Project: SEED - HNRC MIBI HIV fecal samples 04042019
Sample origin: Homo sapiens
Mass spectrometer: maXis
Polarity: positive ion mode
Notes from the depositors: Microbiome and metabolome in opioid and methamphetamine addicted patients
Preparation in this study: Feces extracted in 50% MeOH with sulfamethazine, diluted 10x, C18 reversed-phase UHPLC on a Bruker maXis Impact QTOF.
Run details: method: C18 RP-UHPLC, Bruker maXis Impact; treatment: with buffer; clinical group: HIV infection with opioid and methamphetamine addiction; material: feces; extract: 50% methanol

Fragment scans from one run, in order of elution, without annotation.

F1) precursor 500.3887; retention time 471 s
(121.064, 575)
(133.082, 339)
(159.115, 161)
(165.087, 426)
(177.107, 166)
(209.116, 220)
(315.176, 999)
(316.178, 250)
(427.302, 150)
(441.217, 151)
(497.272, 352)
(498.285, 324)
(498.444, 246)

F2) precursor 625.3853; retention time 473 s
(477.985, 52)
(540.001, 120)
(558.011, 37)
(622.022, 999)
(623.025, 264)
(625.385, 42)

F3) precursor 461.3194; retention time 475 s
(95.083, 42)
(149.094, 42)
(163.111, 70)
(165.089, 500)
(166.092, 79)
(177.091, 73)
(191.104, 38)
(231.132, 45)
(337.203, 43)
(413.336, 39)
(461.319, 999)

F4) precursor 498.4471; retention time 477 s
(88.087, 63)
(386.378, 46)
(387.378, 29)
(429.400, 22)
(439.394, 87)
(440.403, 31)
(441.219, 35)
(453.395, 39)
(495.329, 43)
(496.322, 29)
(498.447, 999)

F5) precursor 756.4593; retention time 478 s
(117.089, 66)
(133.084, 167)
(144.077, 115)
(166.087, 76)
(177.107, 149)
(188.100, 111)
(481.261, 68)
(712.408, 75)
(712.931, 162)
(753.468, 58)
(756.454, 999)

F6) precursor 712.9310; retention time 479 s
(89.060, 78)
(117.090, 25)
(133.083, 77)
(146.091, 39)
(165.088, 34)
(175.134, 26)
(177.090, 56)
(199.092, 26)
(239.107, 27)
(325.199, 20)
(437.237, 21)
(525.278, 20)
(709.437, 41)
(712.932, 999)

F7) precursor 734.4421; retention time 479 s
(133.085, 37)
(162.019, 125)
(165.089, 469)
(166.091, 52)
(179.046, 465)
(180.047, 46)
(233.057, 229)
(245.057, 52)
(291.061, 38)
(308.087, 999)
(309.090, 132)
(310.083, 50)
(734.438, 346)

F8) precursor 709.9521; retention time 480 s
(87.045, 136)
(89.058, 368)
(117.087, 163)
(133.085, 999)
(165.087, 127)
(177.088, 400)
(177.112, 266)
(178.095, 116)
(184.072, 115)
(188.103, 237)
(199.090, 170)

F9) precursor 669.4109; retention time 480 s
(89.057, 52)
(117.089, 34)
(133.084, 85)
(166.088, 51)
(177.110, 65)
(213.088, 25)
(554.328, 26)
(555.320, 25)
(667.408, 28)
(669.410, 999)

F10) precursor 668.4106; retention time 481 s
(89.059, 31)
(102.067, 15)
(117.090, 29)
(133.087, 58)
(144.078, 28)
(177.111, 42)
(213.091, 17)
(239.106, 22)
(265.122, 18)
(554.333, 16)
(611.360, 19)
(665.430, 31)
(666.425, 15)
(668.410, 999)

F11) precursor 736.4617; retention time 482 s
(130.050, 33)
(162.023, 197)
(165.092, 526)
(166.094, 46)
(179.049, 565)
(180.052, 53)
(233.059, 200)
(291.069, 34)
(308.093, 999)
(309.096, 129)
(310.091, 42)
(734.458, 70)
(734.956, 57)

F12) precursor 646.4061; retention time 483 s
(89.060, 33)
(105.072, 13)
(133.086, 35)
(144.076, 16)
(177.113, 15)
(287.148, 14)
(434.766, 12)
(437.242, 15)
(643.396, 13)
(644.015, 33)
(646.402, 999)
